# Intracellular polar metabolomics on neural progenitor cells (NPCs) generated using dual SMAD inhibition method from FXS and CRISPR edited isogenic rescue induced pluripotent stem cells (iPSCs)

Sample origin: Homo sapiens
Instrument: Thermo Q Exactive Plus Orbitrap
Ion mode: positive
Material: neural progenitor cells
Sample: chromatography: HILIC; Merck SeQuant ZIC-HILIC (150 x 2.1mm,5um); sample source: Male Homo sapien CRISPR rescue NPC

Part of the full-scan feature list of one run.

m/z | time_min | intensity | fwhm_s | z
87.056 | 9.07 | 5.9e4 | 7 | -
175.108 | 9.07 | 5.5e4 | 10 | -
277.061 | 9.10 | 8.9e4 | 29 | -
168.113 | 9.10 | 8.7e4 | 21 | -
248.113 | 9.10 | 8.4e4 | 9 | -
653.146 | 9.10 | 7.9e4 | 14 | -
180.102 | 9.10 | 7.4e4 | 43 | -
81.034 | 9.10 | 6.3e4 | 13 | -
112.051 | 9.12 | 6.4e5 | 19 | -
168.065 | 9.12 | 5.8e5 | 17 | -
405.009 | 9.12 | 5.1e5 | 13 | -
630.072 | 9.12 | 2.7e5 | 14 | -
422.035 | 9.12 | 2.1e5 | 14 | -
140.070 | 9.12 | 1.8e5 | 16 | -
187.079 | 9.12 | 1.5e5 | 13 | -
227.125 | 9.12 | 1.3e5 | 6 | -
261.126 | 9.12 | 9.7e4 | 17 | -
161.165 | 9.12 | 8.8e4 | 37 | -
156.991 | 9.12 | 7.4e4 | 36 | -
274.092 | 9.12 | 6.8e4 | 7 | -
109.029 | 9.12 | 6.8e4 | 9 | -
97.992 | 9.15 | 4.0e5 | 44 | -
324.059 | 9.15 | 3.2e5 | 10 | -
615.154 | 9.15 | 1.3e5 | 13 | -
254.150 | 9.15 | 1.1e5 | 20 | -
210.124 | 9.15 | 1.0e5 | 39 | -
202.107 | 9.15 | 9.8e4 | 37 | -
241.118 | 9.15 | 7.2e4 | 14 | -
646.036 | 9.15 | 5.7e4 | 9 | -
124.041 | 9.17 | 3.2e5 | 37 | -
204.123 | 9.17 | 2.0e5 | 36 | -
191.066 | 9.17 | 1.3e5 | 13 | -
142.106 | 9.17 | 1.1e5 | 23 | -
91.054 | 9.17 | 1.0e5 | 14 | -
161.128 | 9.17 | 9.9e4 | 27 | -
118.090 | 9.17 | 9.7e4 | 16 | -
260.053 | 9.17 | 9.2e4 | 7 | -
134.118 | 9.17 | 8.1e4 | 26 | -
148.087 | 9.17 | 7.9e4 | 17 | -
114.078 | 9.17 | 7.8e4 | 21 | -
158.165 | 9.17 | 7.1e4 | 27 | -
258.109 | 9.17 | 6.4e4 | 17 | -
303.137 | 9.17 | 6.4e4 | 11 | -
196.144 | 9.17 | 5.6e4 | 9 | -
106.106 | 9.19 | 5.0e5 | 30 | -
276.118 | 9.19 | 1.3e5 | 11 | -
182.165 | 9.19 | 1.1e5 | 13 | -
118.082 | 9.19 | 1.1e5 | 46 | -
73.077 | 9.19 | 9.5e4 | 21 | -
104.104 | 9.19 | 9.3e4 | 34 | -
166.134 | 9.19 | 7.3e4 | 19 | -
215.139 | 9.19 | 5.8e4 | 39 | -
194.129 | 9.22 | 3.2e5 | 29 | -
141.051 | 9.22 | 3.2e5 | 43 | -
236.139 | 9.22 | 1.3e5 | 26 | -
146.117 | 9.22 | 1.1e5 | 40 | -
168.149 | 9.22 | 8.0e4 | 17 | -
252.191 | 9.22 | 6.6e4 | 7 | -
222.123 | 9.22 | 5.8e4 | 11 | -
204.134 | 9.22 | 5.1e4 | 10 | -
162.112 | 9.24 | 6.0e5 | 31 | -
146.165 | 9.24 | 5.5e5 | 13 | -
167.081 | 9.24 | 5.2e5 | 20 | -
156.042 | 9.24 | 4.4e5 | 31 | -
70.066 | 9.24 | 4.1e5 | 33 | -
280.186 | 9.24 | 3.5e5 | 13 | -
120.091 | 9.24 | 9.2e4 | 33 | -
365.105 | 9.24 | 8.7e4 | 24 | -
235.155 | 9.24 | 5.6e4 | 14 | -
75.057 | 9.24 | 5.2e4 | 6 | -
137.071 | 9.26 | 1.9e5 | 47 | -
197.128 | 9.26 | 1.6e5 | 29 | -
140.070 | 9.26 | 1.5e5 | 7 | -
183.080 | 9.26 | 1.1e5 | 11 | -
106.100 | 9.26 | 1.0e5 | 26 | -
279.686 | 9.26 | 1.0e5 | 14 | -
112.112 | 9.26 | 9.8e4 | 10 | -
156.149 | 9.26 | 9.4e4 | 27 | -
178.086 | 9.26 | 8.4e4 | 30 | -
239.160 | 9.26 | 7.1e4 | 10 | -
328.207 | 9.26 | 6.5e4 | 6 | -
255.155 | 9.26 | 6.4e4 | 11 | -
235.092 | 9.26 | 6.0e4 | 10 | -
225.144 | 9.26 | 5.5e4 | 9 | -
195.113 | 9.29 | 5.8e5 | 29 | 1
177.102 | 9.29 | 4.2e5 | 26 | -
213.123 | 9.29 | 4.1e5 | 30 | -
330.073 | 9.29 | 1.9e5 | 13 | -
209.149 | 9.29 | 1.7e5 | 13 | -
182.129 | 9.29 | 1.5e5 | 39 | -
241.985 | 9.29 | 1.4e5 | 6 | -
179.118 | 9.29 | 1.2e5 | 37 | -
268.186 | 9.29 | 1.1e5 | 11 | -
163.112 | 9.29 | 8.0e4 | 59 | -
150.055 | 9.29 | 5.7e4 | 20 | -
129.139 | 9.31 | 1.9e5 | 13 | -
364.994 | 9.31 | 1.3e5 | 6 | -
136.076 | 9.31 | 9.4e4 | 21 | -
224.092 | 9.31 | 6.4e4 | 13 | -
259.190 | 9.31 | 5.3e4 | 20 | -
75.057 | 9.31 | 5.2e4 | 10 | -
91.054 | 9.34 | 1.1e5 | 11 | -
446.033 | 9.34 | 1.0e5 | 6 | -
168.102 | 9.34 | 6.7e4 | 27 | -
220.003 | 9.36 | 6.7e5 | 11 | -
164.008 | 9.36 | 5.8e5 | 13 | -
231.097 | 9.36 | 4.2e5 | 13 | -
205.022 | 9.36 | 2.9e5 | 11 | -
164.118 | 9.36 | 2.7e5 | 24 | -
176.118 | 9.36 | 2.6e5 | 26 | -
466.020 | 9.36 | 2.6e5 | 7 | -
305.027 | 9.36 | 2.0e5 | 9 | -
206.025 | 9.36 | 1.6e5 | 19 | -
192.113 | 9.36 | 1.4e5 | 30 | -
120.966 | 9.36 | 1.0e5 | 14 | -
565.083 | 9.36 | 9.8e4 | 6 | -
198.124 | 9.36 | 9.7e4 | 34 | -
187.071 | 9.36 | 9.1e4 | 11 | -
180.113 | 9.36 | 8.9e4 | 23 | -
226.107 | 9.36 | 8.7e4 | 113 | -
250.118 | 9.36 | 8.6e4 | 37 | -
221.000 | 9.36 | 8.3e4 | 7 | -
204.179 | 9.36 | 6.1e4 | 21 | -
150.091 | 9.36 | 5.4e4 | 16 | -
147.149 | 9.36 | 5.2e4 | 20 | -
343.012 | 9.38 | 4.1e5 | 10 | -
239.106 | 9.38 | 3.6e5 | 47 | -
424.064 | 9.38 | 3.1e5 | 9 | -
589.028 | 9.38 | 1.2e5 | 7 | -
246.049 | 9.38 | 9.6e4 | 11 | -
118.083 | 9.38 | 9.1e4 | 31 | -
212.085 | 9.41 | 1.0e5 | 29 | -
339.264 | 9.41 | 7.2e4 | 9 | -
400.145 | 9.41 | 6.0e4 | 7 | -
192.138 | 9.41 | 4.9e4 | 17 | -
143.023 | 9.41 | 4.8e4 | 7 | -
219.113 | 9.41 | 4.5e4 | 20 | -
97.040 | 9.41 | 4.4e4 | 13 | -
422.978 | 9.43 | 2.1e5 | 10 | -
545.986 | 9.43 | 1.5e5 | 9 | -
302.999 | 9.43 | 1.2e5 | 11 | -
258.110 | 9.43 | 1.0e5 | 7 | -
492.008 | 9.43 | 8.6e4 | 11 | -
212.105 | 9.43 | 7.7e4 | 7 | -
148.080 | 9.43 | 6.8e4 | 6 | -
165.102 | 9.46 | 3.8e5 | 26 | -
299.969 | 9.46 | 3.1e5 | 11 | -
94.045 | 9.46 | 7.2e4 | 36 | -
266.123 | 9.46 | 5.1e4 | 10 | -
502.944 | 9.48 | 1.9e5 | 9 | -
310.086 | 9.48 | 1.1e5 | 51 | -
263.081 | 9.48 | 8.8e4 | 26 | -
400.976 | 9.48 | 8.5e4 | 11 | -
457.926 | 9.48 | 8.0e4 | 10 | -
210.076 | 9.48 | 6.2e4 | 37 | -
287.123 | 9.48 | 5.7e4 | 26 | -
111.064 | 9.48 | 5.4e4 | 7 | -
219.134 | 9.48 | 5.2e4 | 14 | -
192.102 | 9.48 | 4.6e4 | 13 | -
379.936 | 9.50 | 3.3e5 | 11 | -
519.869 | 9.50 | 1.1e5 | 11 | -
316.961 | 9.50 | 8.4e4 | 14 | -
179.048 | 9.50 | 8.3e4 | 34 | -
259.956 | 9.53 | 1.6e5 | 16 | -
263.123 | 9.53 | 1.3e5 | 10 | -
275.934 | 9.53 | 1.3e5 | 16 | -
599.835 | 9.53 | 8.7e4 | 13 | -
235.107 | 9.53 | 5.8e4 | 30 | -
156.102 | 9.53 | 5.7e4 | 36 | -
176.070 | 9.53 | 5.4e4 | 30 | -
459.902 | 9.55 | 4.1e5 | 13 | -
357.933 | 9.55 | 3.6e5 | 14 | 1
300.983 | 9.55 | 2.9e5 | 16 | -
98.984 | 9.55 | 1.9e5 | 11 | -
176.961 | 9.55 | 9.9e4 | 14 | -
277.967 | 9.55 | 7.5e4 | 23 | -
439.903 | 9.55 | 6.2e4 | 17 | -
140.034 | 9.55 | 4.2e4 | 11 | -
336.894 | 9.57 | 4.5e5 | 17 | -
414.884 | 9.57 | 2.1e5 | 19 | -
335.073 | 9.57 | 1.2e5 | 11 | -
556.793 | 9.57 | 7.6e4 | 16 | -
481.884 | 9.57 | 7.5e4 | 9 | -
91.095 | 9.57 | 6.1e4 | 33 | -
430.861 | 9.57 | 6.0e4 | 13 | -
97.048 | 9.57 | 5.6e4 | 7 | -
140.011 | 9.57 | 5.1e4 | 10 | -
416.860 | 9.60 | 6.5e5 | 16 | -
256.928 | 9.60 | 9.8e4 | 14 | -
373.911 | 9.60 | 8.4e4 | 14 | -
208.097 | 9.60 | 7.9e4 | 63 | -
461.918 | 9.60 | 6.9e4 | 7 | -
239.102 | 9.60 | 6.9e4 | 16 | -
85.029 | 9.60 | 6.4e4 | 17 | -
223.074 | 9.62 | 4.3e5 | 11 | -
218.984 | 9.62 | 2.7e5 | 37 | -
91.029 | 9.62 | 1.1e5 | 234 | -
240.180 | 9.62 | 7.6e4 | 56 | -
654.770 | 9.62 | 6.2e4 | 16 | -
433.886 | 9.62 | 5.6e4 | 9 | -
438.842 | 9.65 | 1.1e5 | 17 | -
150.055 | 9.65 | 7.0e4 | 27 | -
118.090 | 9.65 | 6.6e4 | 19 | -
282.064 | 9.65 | 6.3e4 | 7 | -
212.105 | 9.65 | 5.8e4 | 7 | -
195.076 | 9.65 | 5.1e4 | 19 | -
319.072 | 9.67 | 2.2e5 | 10 | -
396.860 | 9.67 | 1.7e5 | 20 | -
476.827 | 9.67 | 1.1e5 | 19 | -
221.017 | 9.67 | 7.1e4 | 34 | -
174.076 | 9.67 | 7.1e4 | 29 | -
145.049 | 9.67 | 6.7e4 | 29 | -
271.128 | 9.67 | 5.6e4 | 13 | -
462.066 | 9.69 | 1.0e5 | 11 | -
482.996 | 9.69 | 7.7e4 | 11 | -
177.095 | 9.69 | 6.2e4 | 43 | -
100.040 | 9.69 | 5.1e4 | 19 | -
198.112 | 9.69 | 4.8e4 | 7 | -
389.131 | 9.72 | 1.4e5 | 13 | -
456.840 | 9.72 | 7.2e4 | 21 | -
132.115 | 9.72 | 5.8e4 | 11 | -
232.082 | 9.72 | 5.4e4 | 21 | -
161.092 | 9.72 | 4.7e4 | 17 | -
74.095 | 9.72 | 4.4e4 | 13 | -
112.051 | 9.74 | 4.1e5 | 13 | -
104.103 | 9.74 | 8.9e4 | 14 | -
182.092 | 9.74 | 7.0e4 | 47 | -
246.097 | 9.74 | 6.4e4 | 21 | -
147.084 | 9.76 | 6.2e4 | 21 | -
75.057 | 9.79 | 5.8e4 | 14 | -
316.894 | 9.81 | 9.7e4 | 26 | -
273.036 | 9.81 | 8.3e4 | 13 | -
224.092 | 9.81 | 6.5e4 | 24 | -
215.081 | 9.81 | 4.9e4 | 16 | -
418.843 | 9.81 | 4.3e4 | 7 | -
198.080 | 9.84 | 2.0e5 | 21 | -
222.097 | 9.84 | 7.5e4 | 31 | -
205.082 | 9.84 | 6.7e4 | 7 | -
114.128 | 9.84 | 6.4e4 | 9 | -
358.876 | 9.84 | 6.3e4 | 14 | -
142.097 | 9.84 | 5.6e4 | 16 | -
111.064 | 9.84 | 5.6e4 | 16 | -
87.056 | 9.84 | 5.1e4 | 21 | -
145.062 | 9.84 | 4.8e4 | 20 | -
170.081 | 9.86 | 2.6e5 | 87 | -
206.102 | 9.86 | 1.4e5 | 70 | -
270.097 | 9.86 | 8.2e4 | 31 | -
170.096 | 9.86 | 7.2e4 | 49 | -
150.091 | 9.86 | 5.3e4 | 17 | -
127.050 | 9.86 | 5.1e4 | 17 | -
176.118 | 9.88 | 5.5e5 | 17 | -
195.106 | 9.88 | 2.6e5 | 124 | -
104.111 | 9.88 | 2.3e5 | 16 | -
230.102 | 9.88 | 9.5e4 | 297 | -
347.127 | 9.88 | 8.8e4 | 9 | -
725.925 | 9.91 | 1.3e5 | 20 | -
186.016 | 9.91 | 1.1e5 | 11 | -
118.091 | 9.91 | 9.9e4 | 14 | -
112.095 | 9.91 | 7.4e4 | 26 | -
219.105 | 9.91 | 7.0e4 | 43 | -
161.096 | 9.91 | 6.3e4 | 37 | -
422.035 | 9.93 | 6.3e5 | 10 | -
584.088 | 9.93 | 5.2e5 | 11 | 1
183.076 | 9.93 | 7.6e4 | 53 | -
163.079 | 9.93 | 7.0e4 | 37 | -
203.102 | 9.93 | 5.3e4 | 14 | -
97.029 | 9.95 | 2.6e5 | 21 | -
194.085 | 9.95 | 2.3e5 | 39 | -
567.969 | 9.95 | 1.7e5 | 19 | -
104.110 | 9.95 | 1.3e5 | 16 | -
191.066 | 9.95 | 9.3e4 | 13 | -
105.104 | 9.95 | 8.9e4 | 11 | -
222.076 | 9.95 | 8.8e4 | 119 | -
213.094 | 9.95 | 8.7e4 | 20 | -
196.097 | 9.95 | 7.8e4 | 106 | -
118.065 | 9.95 | 7.3e4 | 80 | -
161.092 | 9.95 | 6.9e4 | 6 | -
186.196 | 9.95 | 5.7e4 | 19 | -
627.948 | 9.98 | 6.1e5 | 16 | 1
151.086 | 9.98 | 3.1e5 | 106 | -
205.154 | 9.98 | 1.8e5 | 14 | -
210.112 | 9.98 | 9.7e4 | 23 | -
122.060 | 9.98 | 8.8e4 | 99 | -
217.118 | 9.98 | 7.3e4 | 69 | -
104.113 | 9.98 | 5.8e4 | 10 | -
192.102 | 9.98 | 5.4e4 | 16 | -
213.123 | 10.00 | 3.8e5 | 67 | -
212.139 | 10.00 | 3.1e5 | 63 | -
546.998 | 10.00 | 2.8e5 | 13 | 1
179.118 | 10.00 | 1.8e5 | 63 | -
348.070 | 10.00 | 1.2e5 | 24 | -
873.092 | 10.00 | 1.1e5 | 10 | -
398.068 | 10.00 | 1.1e5 | 11 | -
303.137 | 10.00 | 9.7e4 | 17 | -
553.060 | 10.00 | 9.6e4 | 13 | -
586.976 | 10.00 | 9.1e4 | 13 | -
167.093 | 10.00 | 7.0e4 | 31 | -
91.095 | 10.00 | 6.6e4 | 10 | -
203.081 | 10.00 | 6.2e4 | 33 | -
220.133 | 10.00 | 5.4e4 | 16 | -
137.059 | 10.03 | 6.3e5 | 49 | -
291.129 | 10.03 | 4.9e5 | 11 | -
262.050 | 10.03 | 3.2e5 | 16 | -
577.184 | 10.03 | 2.7e5 | 10 | 1
291.064 | 10.03 | 2.5e5 | 11 | -
766.466 | 10.03 | 1.3e5 | 7 | -
895.060 | 10.03 | 1.2e5 | 9 | -
136.069 | 10.03 | 9.5e4 | 23 | -
91.523 | 10.03 | 9.1e4 | 7 | -
347.149 | 10.03 | 8.0e4 | 11 | -
155.154 | 10.03 | 7.6e4 | 33 | -
178.086 | 10.03 | 5.2e4 | 17 | -
144.048 | 10.05 | 4.7e5 | 31 | -
766.698 | 10.05 | 2.7e5 | 10 | -
136.056 | 10.05 | 2.2e5 | 40 | -
766.929 | 10.05 | 2.1e5 | 7 | -
219.043 | 10.05 | 1.8e5 | 13 | -
136.066 | 10.05 | 1.5e5 | 14 | -
388.065 | 10.05 | 8.5e4 | 6 | -
194.093 | 10.05 | 8.4e4 | 254 | -
139.098 | 10.05 | 8.0e4 | 30 | -
134.027 | 10.05 | 7.9e4 | 7 | -
177.066 | 10.05 | 6.4e4 | 21 | -
617.696 | 10.07 | 5.1e5 | 20 | -
388.078 | 10.07 | 3.5e5 | 16 | -
830.422 | 10.07 | 2.9e5 | 10 | -
830.505 | 10.07 | 2.7e5 | 16 | -
538.083 | 10.07 | 1.6e5 | 10 | -
712.364 | 10.07 | 1.4e5 | 23 | -
119.035 | 10.07 | 1.2e5 | 72 | -
551.954 | 10.07 | 1.0e5 | 21 | -
282.119 | 10.07 | 7.0e4 | 44 | -
168.102 | 10.07 | 6.1e4 | 10 | -
192.138 | 10.07 | 5.7e4 | 14 | -
706.511 | 10.10 | 6.2e5 | 16 | -
705.795 | 10.10 | 4.5e5 | 16 | 1
823.761 | 10.10 | 3.8e5 | 17 | -
824.094 | 10.10 | 1.9e5 | 16 | -
830.756 | 10.10 | 1.7e5 | 16 | -
239.149 | 10.10 | 7.7e4 | 90 | -
81.034 | 10.10 | 7.0e4 | 51 | -
143.048 | 10.10 | 6.8e4 | 31 | -
156.102 | 10.10 | 6.6e4 | 10 | -
150.055 | 10.10 | 6.2e4 | 52 | -
75.057 | 10.10 | 6.0e4 | 13 | -
823.593 | 10.12 | 3.7e5 | 20 | 3
711.935 | 10.12 | 2.9e5 | 23 | -
712.077 | 10.12 | 2.2e5 | 21 | -
766.775 | 10.12 | 1.7e5 | 30 | -
987.910 | 10.12 | 8.5e4 | 19 | -
114.128 | 10.12 | 5.1e4 | 10 | -
618.448 | 10.15 | 5.0e5 | 19 | -
303.064 | 10.15 | 2.8e5 | 16 | -
136.067 | 10.15 | 2.1e5 | 39 | -
711.792 | 10.15 | 1.1e5 | 16 | -
823.259 | 10.15 | 1.0e5 | 19 | -
78.453 | 10.15 | 7.2e4 | 11 | -
706.654 | 10.17 | 3.2e5 | 19 | -
744.082 | 10.17 | 2.6e5 | 10 | 1
767.007 | 10.17 | 2.2e5 | 10 | -
712.149 | 10.17 | 1.9e5 | 33 | -
618.699 | 10.17 | 1.9e5 | 14 | -
232.083 | 10.17 | 1.7e5 | 30 | -
830.671 | 10.17 | 1.5e5 | 23 | -
267.107 | 10.17 | 1.3e5 | 30 | -
254.102 | 10.17 | 7.3e4 | 54 | -
225.123 | 10.17 | 6.8e4 | 66 | -
383.217 | 10.17 | 6.1e4 | 21 | -
823.426 | 10.19 | 3.1e5 | 21 | -
766.852 | 10.19 | 2.4e5 | 17 | -
188.092 | 10.19 | 2.0e5 | 147 | -
824.261 | 10.19 | 9.7e4 | 19 | -
427.095 | 10.22 | 2.9e5 | 11 | -
121.076 | 10.22 | 1.4e5 | 44 | -
988.110 | 10.22 | 9.3e4 | 17 | -
88.040 | 10.22 | 7.5e4 | 13 | -
131.162 | 10.22 | 6.3e4 | 13 | -
131.053 | 10.22 | 6.2e4 | 10 | -
327.079 | 10.24 | 5.9e5 | 10 | -
287.087 | 10.24 | 2.1e5 | 11 | -
158.045 | 10.24 | 1.3e5 | 10 | -
906.005 | 10.24 | 1.0e5 | 10 | -
194.081 | 10.24 | 6.2e4 | 23 | -
268.080 | 10.24 | 5.6e4 | 13 | -
84.045 | 10.26 | 5.9e5 | 21 | -
712.005 | 10.26 | 2.5e5 | 14 | -
269.077 | 10.26 | 8.8e4 | 7 | -
120.091 | 10.26 | 7.6e4 | 122 | -
195.076 | 10.26 | 6.4e4 | 9 | -
182.129 | 10.29 | 5.8e5 | 39 | -
183.113 | 10.29 | 5.3e5 | 40 | -
239.106 | 10.29 | 2.5e5 | 50 | -
137.071 | 10.29 | 2.0e5 | 51 | -
230.150 | 10.29 | 2.0e5 | 44 | -
766.544 | 10.29 | 1.8e5 | 16 | -
163.086 | 10.29 | 1.6e5 | 67 | -
277.103 | 10.29 | 1.3e5 | 11 | -
135.092 | 10.29 | 1.2e5 | 62 | -
175.086 | 10.29 | 1.0e5 | 46 | -
118.090 | 10.29 | 9.8e4 | 33 | -
